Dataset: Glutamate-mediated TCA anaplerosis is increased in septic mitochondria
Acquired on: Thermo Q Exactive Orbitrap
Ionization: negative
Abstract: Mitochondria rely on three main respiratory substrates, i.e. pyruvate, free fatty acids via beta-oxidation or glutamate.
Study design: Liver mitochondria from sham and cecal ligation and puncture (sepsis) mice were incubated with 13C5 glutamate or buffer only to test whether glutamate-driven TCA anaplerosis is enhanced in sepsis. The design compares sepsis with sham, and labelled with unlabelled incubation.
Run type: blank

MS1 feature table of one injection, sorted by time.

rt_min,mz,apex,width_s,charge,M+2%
16.88,127.015,2.0e6,26,-,-
16.89,119.035,3.0e5,19,-,-
16.94,170.119,2.6e5,115,-,-
16.98,121.030,2.7e6,31,-,-
17.02,122.033,2.1e5,27,-,-
17.02,203.033,1.8e5,8,-,-
17.06,111.082,1.2e6,30,1,-
17.06,172.098,1.1e6,46,1,-
17.06,155.072,5.9e5,43,1,-
17.06,237.075,2.3e5,16,1,-
17.10,127.077,4.0e5,40,1,-
17.17,171.067,1.7e5,53,-,-
17.32,119.035,2.9e5,18,-,-
17.33,198.114,1.5e5,81,-,-
17.42,159.100,1.5e5,3,-,-
17.50,119.035,2.7e5,9,-,-
17.59,159.100,3.1e5,7,-,-
17.63,119.035,2.5e5,11,-,-
17.69,288.183,3.8e5,108,-,-
17.76,345.092,2.0e5,44,-,-
17.77,323.110,1.2e6,39,1,-
17.78,523.288,1.5e5,9,1,-
17.79,341.195,3.7e6,10,1,1
17.79,285.133,4.1e5,12,1,-
17.79,213.112,2.3e5,15,-,-
17.80,423.199,6.6e5,10,1,-
17.80,301.115,1.7e5,13,-,-
17.81,319.214,8.0e5,10,1,-
17.82,119.035,2.4e5,5,-,-
17.82,113.097,2.1e5,37,-,-
17.83,127.015,1.8e6,21,-,-
17.84,159.106,8.4e5,10,-,-
17.84,159.100,7.6e5,10,-,-
17.84,115.921,6.9e5,14,-,-
17.84,263.089,2.3e5,39,-,-
17.88,103.040,3.7e6,3,-,-
17.98,145.087,1.8e6,16,-,-
18.05,159.100,9.2e5,6,-,-
18.05,115.921,6.1e5,7,-,-
18.06,505.202,1.6e5,17,-,-
18.07,119.035,2.0e5,6,-,-
18.08,159.106,8.9e5,5,-,-
18.10,523.288,1.8e5,12,1,-
18.11,341.195,3.1e6,15,-,-
18.11,145.087,2.1e6,5,-,-
18.11,319.214,8.5e5,15,-,-
18.12,423.199,5.8e5,15,1,-
18.13,160.109,1.6e5,2,-,-
18.14,286.240,2.7e6,44,1,-
18.14,342.199,5.5e5,15,-,-
18.14,320.217,1.7e5,13,-,-
18.14,279.053,1.6e5,13,-,-
18.15,405.113,1.9e5,46,-,-
18.15,363.177,1.5e5,15,-,-
18.19,115.921,6.7e5,6,-,-
18.25,160.110,1.5e5,4,-,-
18.27,160.109,1.5e5,14,-,-
18.36,159.106,3.2e5,12,-,-
18.48,142.124,6.3e5,167,-,-
18.49,119.035,2.4e5,19,-,-
18.55,119.035,2.4e5,5,-,-
18.56,146.091,1.0e6,30,1,-
18.60,227.091,9.7e5,21,-,-
18.63,119.035,2.8e5,5,-,-
18.68,127.015,1.9e6,32,-,-
18.72,165.020,1.7e6,17,1,-
18.79,119.035,2.8e5,11,-,-
18.82,226.070,1.5e5,19,-,-
18.89,119.035,2.5e5,3,-,-
18.99,174.114,6.0e5,63,1,-
19.14,159.106,1.6e5,16,-,-
19.18,230.141,1.6e5,26,-,-
19.23,99.007,2.2e5,45,-,-
19.25,113.022,6.9e5,49,-,-
19.25,119.035,3.0e5,16,-,-
19.26,260.151,2.0e5,8,-,-
19.29,175.098,2.9e6,23,1,-
19.30,119.035,2.8e5,23,-,-
19.32,227.177,4.8e5,9,1,-
19.32,345.277,3.9e5,9,1,-
19.33,127.015,2.4e6,7,-,-
19.33,415.319,4.9e5,7,1,-
19.33,241.193,4.7e5,8,1,-
19.33,285.256,4.0e5,10,1,-
19.33,358.317,3.3e5,11,-,-
19.33,246.982,2.6e5,67,-,-
19.33,283.240,2.5e5,8,-,-
19.33,357.277,1.6e5,8,-,-
19.34,368.155,2.4e5,9,-,-
19.34,297.256,2.4e5,11,-,-
19.34,393.290,1.6e5,6,-,-
19.35,181.010,4.1e5,37,-,-
19.35,343.298,2.2e5,9,-,-
19.35,301.251,2.1e5,9,-,-
19.35,303.006,1.8e5,11,-,-
19.35,257.102,1.6e5,50,-,-
19.35,114.093,1.5e5,115,-,-
19.36,357.313,1.4e6,11,-,-
19.36,263.013,6.7e5,22,-,-
19.36,150.002,6.7e5,43,-,-
19.36,169.049,5.5e5,132,-,-
19.36,213.075,1.5e5,40,-,-
19.37,223.021,3.7e6,85,-,-
19.37,305.024,2.7e6,58,-,-
19.37,345.017,7.8e5,18,1,-
19.37,156.991,3.0e5,60,-,-
19.37,209.005,2.8e5,64,-,-
19.37,349.050,1.8e5,61,-,-
19.37,385.009,1.5e5,5,-,-
19.38,387.027,1.3e6,38,1,-
19.38,469.031,3.6e5,16,-,-
19.38,367.031,3.0e5,15,-,-
19.38,373.012,2.4e5,38,-,-
19.38,311.061,2.3e5,15,-,-
19.38,529.040,2.0e5,10,-,-
19.39,447.036,6.8e5,12,-,-
19.39,229.058,4.2e5,16,-,-
19.39,291.008,3.0e5,46,-,-
19.39,427.020,2.6e5,14,-,-
19.39,345.092,2.1e5,9,-,-
19.39,366.034,2.1e5,11,1,-
19.39,351.017,1.9e5,16,-,-
19.39,159.015,1.6e5,16,-,-
19.41,283.030,3.3e6,15,1,14
19.41,187.010,6.6e5,16,1,-
19.41,463.014,5.5e5,17,-,-
19.41,224.024,2.4e5,63,-,-
19.41,306.027,2.3e5,42,-,-
19.41,241.070,2.1e5,15,-,-
19.41,441.020,1.5e5,14,-,-
19.43,127.002,1.9e6,129,-,-
19.43,269.014,2.7e5,16,-,-
19.43,327.056,2.6e5,19,-,-
19.43,366.995,2.0e5,18,-,-
19.43,173.031,1.6e5,16,-,-
19.44,365.033,1.7e6,15,-,-
19.44,202.027,1.7e6,16,1,6
19.44,189.009,1.4e6,25,-,-
19.44,284.030,3.6e5,13,-,-
19.44,383.119,3.5e5,18,1,-
19.44,545.017,1.5e5,13,-,-
19.44,157.036,1.5e5,15,-,-
19.45,381.010,1.7e6,20,1,-
19.45,189.980,3.5e5,20,-,-
19.45,185.031,2.8e5,18,-,-
19.45,301.115,2.7e5,21,-,-
19.45,241.094,1.7e5,15,-,-
19.46,339.000,3.3e5,18,-,-
19.46,359.016,2.6e5,12,-,-
19.46,421.003,2.4e5,19,-,-
19.46,284.991,2.2e5,20,-,-
19.47,299.007,3.0e6,21,1,-
19.47,202.988,8.2e5,22,-,-
19.47,220.997,3.3e5,21,-,-
19.47,256.996,2.0e5,19,-,-
19.47,325.018,2.0e5,18,-,-
19.47,481.100,1.7e5,24,-,-
19.47,237.075,6.1e5,14,-,-
19.47,317.093,5.4e5,23,-,-
19.48,127.015,2.8e6,32,-,-
19.48,111.082,1.4e6,21,-,-
19.48,115.921,1.4e6,67,-,-
19.48,116.929,8.3e5,191,-,-
19.48,374.993,1.7e5,12,-,-
19.49,155.072,6.3e5,33,-,-
19.49,236.993,2.4e5,20,-,-
19.49,187.109,1.7e5,138,-,-
19.51,261.030,4.3e5,24,-,-
19.51,219.008,1.8e5,20,-,-
19.52,327.038,1.8e5,18,-,-
19.52,234.977,1.8e5,45,-,-
19.53,174.993,3.8e5,26,-,-
19.53,231.979,1.6e5,22,-,-
19.56,245.035,3.7e5,23,-,-
19.56,343.033,1.9e5,22,-,-
19.56,141.020,1.7e5,13,-,-
19.57,399.096,2.9e5,26,-,-
19.57,378.189,1.7e5,61,-,-
19.66,163.004,2.4e5,21,-,-
19.66,196.026,1.6e5,11,-,-
19.67,141.014,2.1e5,9,-,-
19.68,119.035,2.2e5,6,-,-
19.69,157.012,2.1e5,94,-,-
19.71,137.025,1.1e6,20,-,-
19.71,93.035,8.2e5,19,-,-
19.72,267.047,2.8e5,85,-,-
19.72,155.002,1.5e5,160,-,-
19.74,203.039,1.8e5,16,-,-
19.75,170.083,1.6e6,20,1,-
19.75,185.044,1.5e6,122,-,-
19.75,240.125,3.4e5,17,1,-
19.76,227.091,9.8e5,123,-,-
19.76,171.067,7.7e5,12,-,-
19.76,127.077,5.6e5,14,1,-
19.76,296.185,4.6e5,102,-,-
19.76,322.128,2.2e5,14,-,-
19.77,119.035,1.9e5,3,-,-
19.80,165.020,1.7e5,17,-,-
19.81,116.973,1.9e5,73,-,-
19.86,198.057,2.9e5,51,-,-
19.86,119.035,2.2e5,5,-,-
19.90,200.072,2.6e5,24,-,-
19.90,183.028,1.6e5,86,-,-
19.95,171.028,2.7e5,118,-,-
19.98,145.087,2.9e6,49,-,-
20.01,127.015,2.6e6,11,-,-
20.01,119.035,2.3e5,9,-,-
20.05,309.094,1.9e5,122,-,-
20.06,221.140,7.5e5,84,-,-
20.07,87.009,5.0e5,220,-,-
20.07,119.035,2.5e5,6,-,-
20.16,215.185,6.0e5,144,-,-
20.16,182.119,1.8e5,43,-,-
20.17,96.960,2.2e6,133,-,-
20.17,122.025,1.3e6,206,-,-
20.17,282.949,3.0e5,112,-,-
20.24,200.946,4.7e5,112,-,-
20.25,144.103,1.0e6,60,-,-
20.25,183.103,5.8e5,16,1,-
20.25,169.087,5.0e5,34,1,-
20.25,228.198,4.1e5,133,-,-
20.25,173.130,2.9e5,155,-,-
20.26,119.035,2.5e5,9,-,-
20.30,129.092,2.4e5,25,-,-
20.38,321.229,5.0e5,72,-,-
20.38,197.096,2.4e5,56,-,-
20.38,141.014,1.7e5,32,-,-
20.39,145.087,3.5e6,24,-,-
20.39,110.976,2.6e6,103,-,-
20.39,203.129,1.2e6,95,-,-
20.39,119.035,2.7e5,20,-,-
20.45,326.160,3.0e5,11,1,-
20.46,244.156,3.5e6,14,1,-
20.46,238.109,2.2e5,12,-,-
20.47,265.167,1.6e5,68,-,-
20.59,223.062,1.6e5,11,-,-
20.61,200.166,1.7e5,166,-,-
20.64,198.114,2.0e6,13,1,-
20.65,119.035,2.1e5,8,-,-
20.65,280.118,1.5e5,12,-,-
20.67,113.025,2.2e5,306,-,-
20.68,300.219,4.5e5,14,1,-
20.75,209.080,2.0e6,11,1,-
20.76,212.093,1.6e5,18,-,-
20.77,125.097,8.9e5,49,1,-
20.77,291.084,4.1e5,12,1,-
20.77,112.986,1.7e5,143,-,-
20.81,151.077,4.0e5,9,-,-
20.83,159.100,2.0e5,10,-,-
20.84,119.035,2.0e5,8,-,-
20.87,274.167,1.9e5,25,-,-
20.88,411.397,4.5e5,16,-,-
20.88,189.114,1.5e5,60,-,-
20.89,204.133,1.5e5,80,-,-
20.93,127.015,2.3e6,33,-,-
20.95,275.089,1.5e5,13,-,-
20.96,141.092,3.1e6,88,1,-
20.96,417.113,1.6e5,17,-,-
20.97,119.035,2.3e5,12,-,-
20.98,135.046,3.2e6,2,-,-
20.98,367.136,1.9e5,22,-,-
20.98,239.091,1.6e5,29,-,-
20.99,253.107,2.9e6,20,-,-
20.99,285.133,9.2e5,24,-,-
20.99,193.085,8.7e5,19,-,-
20.99,335.110,6.1e5,20,1,-
21.00,113.097,3.7e5,15,-,-
21.02,172.106,2.8e6,20,1,-
21.02,183.103,3.7e5,15,-,-
21.02,254.110,3.6e5,20,-,-
21.03,186.114,6.8e5,16,-,-
21.03,300.255,2.4e5,23,-,-
21.04,256.229,1.3e6,18,-,-
21.04,299.052,2.0e5,8,-,-
21.04,213.075,1.6e5,52,-,-
21.05,127.015,2.4e6,4,-,-
21.05,317.138,2.0e5,7,-,-
21.06,110.976,2.9e6,64,-,-
21.06,217.049,1.8e6,8,1,-
21.06,297.172,1.6e5,8,-,-
21.10,244.156,1.1e6,15,1,-
21.10,209.068,3.8e5,107,-,-
21.10,257.232,2.3e5,16,-,-
21.13,127.015,2.4e6,30,-,-
21.13,280.160,3.4e5,139,-,-
21.13,95.953,1.9e5,128,-,-
21.14,119.035,2.3e5,5,-,-
21.16,165.979,2.6e5,20,-,-
21.20,84.991,2.0e5,9,-,-
21.24,287.243,3.0e5,112,-,-
21.24,173.119,2.7e5,13,-,-
21.31,269.089,4.7e5,107,-,-
21.31,168.067,4.3e5,36,-,-
21.34,119.035,2.6e5,12,-,-
21.37,125.061,3.1e5,33,-,-
21.39,159.100,2.4e5,8,-,-
21.39,400.328,3.7e5,31,-,-
21.39,214.146,3.5e5,12,-,-
21.40,339.303,1.1e6,34,1,-
21.40,375.280,2.9e5,27,1,-
21.42,399.324,1.6e6,32,-,-
21.44,357.313,5.9e5,19,-,-
21.44,168.103,1.7e5,15,-,-
21.47,227.130,2.8e5,13,-,-
21.51,197.119,8.8e5,19,-,-
21.53,499.413,9.1e5,19,1,-
21.57,405.113,4.0e5,23,-,-
21.58,159.099,1.4e6,5,1,-
21.58,285.133,5.5e5,27,1,-
21.61,119.035,1.8e5,7,-,-
21.63,323.110,1.5e6,17,-,-
21.63,505.202,2.7e5,16,-,-
21.64,159.106,1.2e6,11,-,-
21.64,88.049,8.2e5,8,1,-
21.64,159.092,1.7e5,6,-,-
21.65,363.177,1.8e5,12,-,-
21.66,423.199,1.1e6,14,1,-
21.67,369.178,2.2e5,42,-,-
21.67,324.113,2.0e5,17,-,-
21.67,445.181,1.5e5,16,-,-
21.68,523.288,1.8e6,11,1,6
21.68,705.378,4.8e5,9,1,15
21.68,217.062,4.2e5,15,1,-
21.68,89.025,9.9e5,4,-,-
21.68,244.081,6.9e5,23,-,-
21.68,605.291,3.3e5,11,1,-
21.69,188.093,1.7e5,11,-,-
21.69,483.128,1.7e5,13,-,-
21.70,279.053,2.5e5,14,-,-
21.71,219.059,1.6e5,15,-,-
21.71,399.155,1.5e5,12,-,-
21.72,261.135,2.4e5,11,-,-
21.77,159.109,3.2e5,10,-,-
21.79,99.009,2.4e5,3,-,-
21.79,298.203,1.5e5,15,-,-
21.82,388.272,1.9e5,22,1,-
21.83,119.035,1.9e5,10,-,-
21.88,184.098,6.7e5,12,-,-
21.89,119.035,1.6e5,4,-,-
21.91,145.087,2.6e6,13,-,-
21.91,256.120,3.6e5,9,1,-
21.92,186.114,8.4e5,16,-,-
21.97,115.077,3.0e5,13,-,-
22.00,230.141,2.8e5,11,-,-
22.00,145.087,3.2e6,13,-,-
22.03,197.119,6.0e5,19,-,-
22.03,146.091,2.2e5,73,-,-
22.04,183.005,2.9e5,7,-,-
22.06,225.114,1.6e5,13,-,-
22.08,201.114,2.9e5,12,-,-
22.09,318.230,2.5e5,31,-,-
22.13,226.182,2.9e5,26,-,-
22.13,286.203,2.4e5,29,1,-
22.15,517.424,6.6e5,17,1,-
22.16,393.290,2.4e5,17,1,-
22.18,357.313,2.8e6,16,1,3
22.18,218.140,1.0e6,72,-,-
22.18,207.013,4.9e5,8,1,-
22.18,214.146,3.1e5,15,-,-
22.25,261.135,1.8e5,23,-,-
22.33,227.130,2.7e5,22,-,-
22.34,110.976,2.6e6,41,-,-
22.34,145.087,2.5e6,108,-,-
22.34,89.025,1.5e6,296,-,-
22.34,122.025,1.1e6,381,-,-
22.34,158.119,1.0e6,61,-,-
22.34,75.009,7.6e5,372,-,-
22.34,208.135,4.3e5,14,1,-
22.34,119.035,2.2e5,35,-,-
22.35,127.015,2.3e6,125,1,-
22.35,144.103,4.6e5,17,-,-
22.35,99.009,3.5e5,179,-,-
22.35,268.229,1.9e5,13,-,-
22.35,253.107,1.7e5,49,-,-
22.37,297.219,2.8e5,11,1,-
22.38,240.161,3.8e5,10,1,-
22.39,207.103,1.6e5,8,-,-
22.40,228.161,9.5e5,13,1,-
22.40,242.177,2.8e5,11,-,-
22.42,216.125,4.7e5,8,1,-
22.42,225.114,2.5e5,9,-,-
22.43,244.156,4.5e5,37,1,-
22.43,85.030,3.7e5,13,-,-
22.43,159.107,3.3e5,13,-,-
22.44,255.086,1.3e6,8,1,-
22.45,337.089,2.8e5,7,-,-
22.45,355.175,2.0e5,8,-,-
22.47,213.016,1.7e5,6,-,-
22.47,402.251,1.5e5,8,-,-
22.55,294.133,3.5e5,9,1,-
22.56,128.108,1.4e6,10,-,-
22.56,173.130,2.7e5,183,-,-
22.57,388.272,7.8e5,13,1,-
22.57,114.093,2.2e5,18,-,-
22.58,157.107,8.8e5,10,1,-
22.58,264.138,3.4e5,12,1,35
22.58,274.167,2.9e5,12,1,-
22.61,198.114,4.7e5,10,1,-
22.63,173.119,2.6e5,8,-,-
22.63,119.035,2.2e5,15,-,-
